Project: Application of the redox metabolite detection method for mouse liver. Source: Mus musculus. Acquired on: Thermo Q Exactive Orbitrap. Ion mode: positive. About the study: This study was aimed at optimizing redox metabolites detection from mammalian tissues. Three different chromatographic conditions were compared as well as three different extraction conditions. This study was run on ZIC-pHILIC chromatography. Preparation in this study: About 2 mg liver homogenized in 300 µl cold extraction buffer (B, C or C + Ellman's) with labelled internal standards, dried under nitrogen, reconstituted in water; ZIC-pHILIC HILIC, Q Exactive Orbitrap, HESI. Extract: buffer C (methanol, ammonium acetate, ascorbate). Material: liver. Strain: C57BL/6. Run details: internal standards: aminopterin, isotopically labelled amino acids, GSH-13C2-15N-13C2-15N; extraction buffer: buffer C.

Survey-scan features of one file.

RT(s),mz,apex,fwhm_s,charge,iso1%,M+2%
582,192.167,5.1e4,18,-,-,-
582,288.105,4.3e4,7,-,-,-
582,131.034,4.0e4,8,-,-,-
582,148.108,3.5e4,8,-,-,-
583,192.024,2.0e5,10,-,-,-
583,154.074,1.9e5,13,-,-,-
583,198.053,1.4e5,15,-,-,-
583,161.128,8.3e4,15,-,-,-
583,227.034,7.3e4,8,-,-,-
583,145.050,6.6e4,19,-,-,-
583,242.063,4.1e4,7,-,-,-
585,470.144,2.3e5,13,-,-,-
585,205.053,2.0e5,12,-,-,-
585,491.157,1.9e5,12,-,-,-
585,116.107,1.1e5,54,-,-,-
585,264.107,8.2e4,13,-,-,-
585,535.121,7.9e4,6,-,-,-
585,148.065,7.7e4,12,-,-,-
585,563.097,7.0e4,9,-,-,-
585,260.027,7.0e4,9,-,-,-
585,247.092,6.7e4,7,-,-,-
585,285.119,6.5e4,12,-,-,-
585,867.159,6.4e4,9,-,-,-
585,401.239,5.7e4,7,-,-,-
585,141.139,4.7e4,55,-,-,-
585,424.363,4.4e4,13,-,-,-
586,222.029,1.8e5,12,-,-,-
586,405.145,1.8e5,7,-,-,-
586,263.054,1.5e5,18,-,-,-
586,340.028,1.2e5,15,-,-,-
586,246.156,1.1e5,10,-,-,-
586,246.097,1.0e5,12,-,-,-
586,421.111,1.0e5,7,-,-,-
586,604.043,9.0e4,7,-,-,-
586,335.115,8.4e4,9,-,-,-
586,284.032,7.1e4,6,-,-,-
586,787.107,4.7e4,6,-,-,-
586,117.102,3.6e4,9,-,-,-
586,328.111,3.5e4,19,-,-,-
588,765.126,1.7e5,10,-,-,-
588,389.121,1.4e5,9,-,-,-
588,582.210,9.3e4,9,-,-,-
588,130.061,6.4e4,18,-,-,-
588,192.138,4.8e4,22,-,-,-
588,154.086,3.6e4,9,-,-,-
589,427.106,2.2e5,9,-,-,-
589,400.051,1.8e5,10,-,-,-
589,97.991,1.7e5,599,-,-,-
589,202.071,1.4e5,13,-,-,-
589,176.055,1.1e5,15,-,-,-
589,598.032,6.0e4,10,-,-,-
589,228.037,5.7e4,7,-,-,-
589,281.057,5.1e4,9,-,-,-
589,386.054,4.1e4,6,-,-,-
591,149.064,2.4e5,6,-,-,-
591,531.137,2.0e5,10,-,-,-
591,395.161,1.4e5,10,-,-,-
591,264.047,1.1e5,16,-,-,-
591,158.045,9.7e4,12,-,-,-
591,776.055,8.3e4,9,-,-,-
591,104.107,7.7e4,16,-,-,-
591,115.123,6.7e4,83,-,-,-
591,264.054,6.5e4,15,-,-,-
591,394.033,5.4e4,12,-,-,-
591,357.283,5.0e4,27,-,-,-
591,71.073,4.9e4,13,-,-,-
591,340.394,4.8e4,7,-,-,-
591,179.064,3.5e4,12,-,-,-
592,364.073,2.3e5,10,-,-,-
592,86.096,1.8e5,10,-,-,-
592,464.373,1.7e5,115,-,-,-
592,113.107,1.6e5,74,-,-,-
592,88.039,1.5e5,16,-,-,-
592,111.092,1.5e5,97,-,-,-
592,572.064,1.4e5,9,-,-,-
592,263.049,1.2e5,15,-,-,-
592,251.185,1.0e5,182,-,-,-
592,436.074,8.9e4,11,-,-,-
592,270.097,8.5e4,10,-,-,-
592,561.134,7.9e4,9,-,-,-
592,113.071,7.7e4,19,-,-,-
592,156.042,7.0e4,9,-,-,-
592,265.180,6.8e4,18,-,-,-
592,664.462,6.7e4,36,-,-,-
592,435.300,6.2e4,76,-,-,-
592,472.340,5.6e4,21,-,-,-
592,573.491,5.6e4,93,-,-,-
592,184.415,5.5e4,9,-,-,-
592,101.096,5.2e4,77,-,-,-
592,542.068,5.2e4,16,-,-,-
592,327.078,5.1e4,12,-,-,-
592,177.054,4.6e4,10,-,-,-
592,96.044,4.0e4,24,-,-,-
592,111.055,3.6e4,13,-,-,-
592,256.263,3.5e4,16,-,-,-
594,754.073,1.5e5,12,-,-,-
594,116.034,9.9e4,13,-,-,-
594,351.041,7.7e4,13,-,-,-
594,80.973,7.5e4,10,-,-,-
594,574.027,6.1e4,6,-,-,-
594,250.188,6.1e4,47,-,-,-
594,215.158,4.9e4,168,-,-,-
594,214.048,4.9e4,10,-,-,-
594,417.040,3.5e4,7,-,-,-
594,445.120,3.3e4,10,-,-,-
595,356.087,2.6e5,9,-,-,-
595,416.053,1.6e5,13,-,-,-
595,219.097,7.5e4,11,-,-,-
595,321.092,7.4e4,19,-,-,-
595,566.047,5.4e4,10,-,-,-
595,271.103,5.3e4,7,-,-,-
595,378.056,5.0e4,7,-,-,-
595,100.988,4.2e4,11,-,-,-
597,184.005,1.8e5,13,-,-,-
597,353.020,1.4e5,12,-,-,-
597,405.000,1.3e5,10,-,-,-
597,554.995,1.2e5,12,-,-,-
597,375.002,1.1e5,12,-,-,-
597,611.101,1.0e5,8,-,-,-
597,176.962,9.1e4,14,-,-,-
597,324.045,8.8e4,14,-,-,-
597,426.983,8.0e4,10,-,-,-
597,539.017,7.1e4,8,-,-,-
597,485.129,4.5e4,10,-,-,-
597,611.183,3.6e4,30,-,-,-
598,284.053,2.5e5,13,-,-,-
598,190.047,2.3e5,13,-,-,-
598,155.010,1.8e5,13,-,-,-
598,251.994,1.5e5,15,-,-,-
598,425.022,1.5e5,9,-,-,-
598,572.488,1.3e5,94,-,-,-
598,382.981,1.2e5,12,-,-,-
598,210.977,8.9e4,15,-,-,-
598,316.115,7.4e4,10,-,-,-
598,236.017,6.8e4,16,-,-,-
598,390.962,5.5e4,8,-,-,-
598,748.989,5.4e4,7,-,-,-
598,167.154,5.3e4,48,-,-,-
598,410.980,3.8e4,10,-,-,-
598,107.070,3.6e4,45,-,-,-
598,114.055,3.6e4,17,-,-,-
598,137.046,3.3e4,7,-,-,-
600,253.008,2.5e5,13,-,-,-
600,216.985,2.0e5,26,-,-,-
600,622.033,1.9e5,11,-,-,-
600,272.980,1.2e5,19,-,-,-
600,199.017,8.0e4,17,-,-,-
600,296.056,7.6e4,15,-,-,-
600,258.984,6.7e4,16,-,-,-
600,600.050,6.5e4,9,-,-,-
600,447.003,6.2e4,10,-,-,-
600,468.016,6.1e4,13,-,-,-
600,458.178,6.0e4,11,-,-,-
600,322.295,4.3e4,72,-,-,-
602,336.140,1.2e5,13,-,-,-
602,491.032,7.8e4,15,-,-,-
602,482.198,7.3e4,12,-,-,-
602,292.102,6.2e4,15,-,-,-
602,145.061,5.9e4,21,-,-,-
602,802.082,5.7e4,12,-,-,-
602,450.117,4.4e4,10,-,-,-
602,530.091,4.3e4,12,-,-,-
604,335.064,2.6e5,12,-,-,-
604,310.113,2.3e5,18,-,-,-
604,120.065,1.9e5,23,-,-,-
604,752.071,1.0e5,11,-,-,-
604,339.070,9.6e4,14,-,-,-
604,541.021,8.7e4,12,-,-,-
604,508.109,6.5e4,12,-,-,-
604,774.053,6.5e4,12,-,-,-
604,275.052,6.1e4,12,-,-,-
604,206.067,5.8e4,9,-,-,-
604,600.520,3.6e4,23,-,-,-
606,97.028,2.6e5,15,-,-,-
606,649.079,2.4e5,13,1,21,-
606,213.016,2.2e5,13,-,-,-
606,139.123,2.1e5,93,-,-,-
606,212.043,1.9e5,13,-,-,-
606,184.082,1.1e5,9,-,-,-
606,545.461,1.1e5,115,-,-,-
606,342.069,1.0e5,13,-,-,-
606,457.168,6.1e4,13,-,-,-
606,426.100,4.7e4,9,-,-,-
606,182.165,4.3e4,35,-,-,-
606,148.025,3.4e4,11,-,-,-
606,297.058,3.3e4,25,-,-,-
606,472.340,3.2e4,15,-,-,-
606,150.027,2.9e4,15,-,-,-
608,405.009,2.7e5,13,-,-,-
608,422.036,2.4e5,13,-,-,-
608,671.061,2.4e5,13,1,23,-
608,559.095,2.1e5,15,-,-,-
608,196.073,1.7e5,13,-,-,-
608,188.055,1.4e5,13,-,-,-
608,388.181,1.3e5,20,-,-,-
608,954.105,1.1e5,13,-,-,-
608,325.112,1.0e5,35,-,-,-
608,381.100,1.0e5,18,-,-,-
608,625.115,1.0e5,13,-,-,-
608,932.125,9.9e4,11,-,-,-
608,370.101,9.6e4,15,-,-,-
608,376.145,8.5e4,18,-,-,-
608,729.044,6.1e4,9,-,-,-
608,653.146,5.7e4,13,-,-,-
608,646.040,5.7e4,13,-,-,-
608,426.991,5.4e4,11,-,-,-
608,404.016,4.1e4,9,-,-,-
608,150.113,3.9e4,50,-,-,-
608,362.999,3.5e4,11,-,-,-
608,134.081,3.2e4,11,-,-,-
608,151.112,3.0e4,13,-,-,-
611,369.007,1.5e5,15,-,-,-
611,112.051,7.7e4,15,-,-,-
611,142.050,7.2e4,13,-,-,-
611,227.064,7.0e4,20,-,-,-
611,210.061,6.5e4,18,-,-,-
611,182.058,6.1e4,13,-,-,-
611,324.059,5.2e4,13,-,-,-
611,291.119,5.0e4,9,-,-,-
611,245.060,3.9e4,9,-,-,-
611,320.109,3.7e4,9,-,-,-
613,309.129,2.7e5,13,-,-,-
613,511.097,1.8e5,13,1,19,-
613,652.053,1.8e5,15,1,18,-
613,260.053,1.2e5,13,-,-,-
613,620.100,6.3e4,15,-,-,-
613,230.096,5.9e4,20,-,-,-
613,270.064,5.9e4,13,-,-,-
613,358.980,4.4e4,66,-,-,-
613,220.182,2.6e4,9,-,-,-
615,172.072,2.3e5,18,-,-,-
615,664.172,6.3e4,15,-,-,-
615,280.103,4.9e4,22,-,-,-
615,214.969,4.9e4,11,-,-,-
615,282.118,4.8e4,9,-,-,-
615,615.153,4.4e4,9,-,-,-
615,335.074,3.2e4,9,-,-,-
617,262.103,1.7e5,28,-,-,-
617,191.066,1.6e5,20,-,-,-
617,255.009,1.3e5,15,-,-,-
617,174.998,8.9e4,18,-,-,-
617,156.987,6.8e4,20,-,-,-
617,450.158,6.2e4,11,-,-,-
617,276.167,6.1e4,15,-,-,-
617,332.156,5.1e4,13,-,-,-
617,381.079,4.8e4,22,-,-,-
617,130.086,4.5e4,9,-,-,-
617,472.001,3.9e4,11,-,-,-
617,141.091,3.7e4,22,-,-,-
617,611.184,3.0e4,9,-,-,-
617,251.070,2.7e4,9,-,-,-
619,132.077,1.2e5,26,-,-,-
619,248.160,8.2e4,18,-,-,-
619,213.048,7.5e4,15,-,-,-
619,236.998,7.3e4,15,-,-,-
619,261.144,6.8e4,15,-,-,-
619,196.980,5.9e4,15,-,-,-
619,408.272,5.0e4,79,-,-,-
619,437.345,4.7e4,44,-,-,-
619,460.269,4.0e4,22,-,-,-
619,284.085,4.0e4,13,-,-,-
619,417.040,3.9e4,33,-,-,-
619,144.987,3.9e4,11,-,-,-
619,158.056,3.7e4,13,-,-,-
619,144.102,3.4e4,11,-,-,-
619,241.154,3.4e4,77,-,-,-
619,222.113,3.3e4,9,-,-,-
619,168.123,3.0e4,9,-,-,-
619,293.989,2.9e4,11,-,-,-
619,294.227,2.7e4,11,-,-,-
619,614.483,2.7e4,9,-,-,-
619,229.235,2.6e4,26,-,-,-
622,439.142,1.4e5,15,-,-,-
622,184.181,5.4e4,53,-,-,-
622,110.071,4.0e4,31,-,-,-
622,274.990,3.6e4,15,-,-,-
622,82.014,2.7e4,24,-,-,-
622,758.220,2.5e4,9,-,-,-
624,393.018,1.9e5,13,-,-,-
624,139.018,1.5e5,111,-,-,-
624,128.954,1.5e5,13,-,-,-
624,126.103,8.4e4,18,-,-,-
624,697.101,8.2e4,9,-,-,-
624,187.071,6.6e4,15,-,-,-
624,292.114,6.6e4,15,-,-,-
624,303.177,5.6e4,13,-,-,-
624,129.139,5.0e4,15,-,-,-
624,387.010,5.0e4,13,-,-,-
624,427.031,4.3e4,11,-,-,-
624,394.352,4.2e4,18,-,-,-
624,241.049,4.2e4,13,-,-,-
624,250.051,3.6e4,11,-,-,-
624,208.191,2.7e4,24,-,-,-
626,275.171,2.3e5,13,-,-,-
626,123.040,1.8e5,574,-,-,-
626,299.121,1.3e5,11,-,-,-
626,239.014,1.1e5,11,-,-,-
626,235.092,9.5e4,22,-,-,-
626,157.080,6.1e4,28,-,-,-
626,448.290,6.1e4,112,-,-,-
626,526.431,4.8e4,105,-,-,-
626,472.340,4.1e4,18,-,-,-
626,361.366,3.8e4,11,-,-,-
626,372.066,3.5e4,44,-,-,-
626,468.389,3.3e4,11,-,-,-
626,101.060,3.3e4,37,-,-,-
626,106.086,3.1e4,11,-,-,-
626,125.107,3.0e4,11,-,-,-
626,179.064,2.8e4,15,-,-,-
626,233.175,2.4e4,13,-,-,-
628,262.151,2.6e5,11,-,-,-
628,354.139,1.2e5,31,-,-,-
628,204.134,9.6e4,11,-,-,-
628,176.165,5.9e4,20,-,-,-
628,424.363,4.0e4,136,-,-,-
628,374.063,3.9e4,50,-,-,-
628,128.071,3.7e4,112,-,-,-
628,143.040,3.4e4,28,-,-,-
628,74.094,3.0e4,18,-,-,-
628,121.040,3.0e4,24,-,-,-
628,117.102,2.9e4,20,-,-,-
628,155.118,2.8e4,15,-,-,-
628,111.055,2.7e4,11,-,-,-
628,239.103,2.4e4,11,-,-,-
630,490.073,7.6e4,11,-,-,-
630,300.038,5.0e4,33,-,-,-
630,97.028,4.8e4,18,-,-,-
630,169.134,2.9e4,13,-,-,-
630,230.140,2.4e4,9,-,-,-
630,493.408,2.4e4,13,-,-,-
633,185.990,1.1e5,15,-,-,-
633,221.077,6.1e4,13,-,-,-
633,283.045,5.1e4,11,-,-,-
633,230.042,4.4e4,18,-,-,-
633,205.035,4.0e4,13,-,-,-
633,177.958,3.4e4,20,-,-,-
633,217.082,3.1e4,11,-,-,-
635,346.041,1.8e5,31,-,-,-
635,112.050,7.9e4,31,-,-,-
635,283.967,7.6e4,13,-,-,-
635,120.966,4.9e4,15,-,-,-
635,74.099,4.6e4,9,-,-,-
635,415.211,4.0e4,94,-,-,-
635,465.078,3.8e4,9,-,-,-
635,265.180,3.8e4,28,-,-,-
635,300.983,3.6e4,13,-,-,-
635,156.138,3.2e4,20,-,-,-
635,206.067,3.1e4,15,-,-,-
635,297.916,2.7e4,20,-,-,-
635,158.922,2.6e4,11,-,-,-
635,209.154,2.6e4,13,-,-,-
635,256.263,2.5e4,13,-,-,-
637,204.123,2.0e5,15,-,-,-
637,145.050,9.2e4,18,-,-,-
637,402.056,8.5e4,13,-,-,-
637,203.007,7.9e4,28,-,-,-
637,74.098,7.7e4,18,-,-,-
637,234.144,6.3e4,15,-,-,-
637,176.962,5.8e4,22,-,-,-
637,338.144,5.5e4,46,-,-,-
637,424.038,5.4e4,9,-,-,-
637,275.934,4.8e4,18,-,-,-
637,395.058,4.6e4,15,-,-,-
637,401.918,4.3e4,9,-,-,-
637,488.301,4.1e4,64,-,-,-
637,269.053,3.8e4,11,-,-,-
637,321.952,3.5e4,9,-,-,-
637,446.178,3.3e4,13,-,-,-
637,299.969,3.1e4,9,-,-,-
637,158.118,3.1e4,24,-,-,-
637,758.569,3.1e4,9,-,-,-
637,380.337,2.9e4,11,-,-,-
637,251.070,2.8e4,18,-,-,-
637,214.180,2.8e4,22,-,-,-
637,248.088,2.7e4,11,-,-,-
637,186.149,2.7e4,9,-,-,-
637,154.086,2.6e4,11,-,-,-
637,183.102,2.6e4,31,-,-,-
637,520.436,2.4e4,11,-,-,-
639,262.907,1.6e5,22,-,-,-
639,402.160,1.5e5,15,1,18,-
639,263.123,1.3e5,15,-,-,-
639,218.984,1.3e5,26,-,-,-
639,380.858,1.1e5,18,-,-,-
639,430.862,8.4e4,13,-,-,-
639,452.844,7.7e4,18,-,-,-
639,402.977,7.5e4,18,-,-,-
639,260.053,7.4e4,15,-,-,-
639,414.884,6.3e4,13,-,-,-
639,278.063,5.4e4,18,-,-,-
639,298.993,4.8e4,13,-,-,-
639,436.866,4.7e4,15,-,-,-
639,357.934,4.4e4,13,-,-,-
639,424.960,4.1e4,9,-,-,-
639,350.895,3.3e4,9,-,-,-
641,109.028,1.7e5,15,-,-,-
641,306.095,1.5e5,15,-,-,-
641,305.001,1.1e5,18,-,-,-
641,270.064,9.1e4,20,-,-,-
641,357.055,8.6e4,15,-,-,-
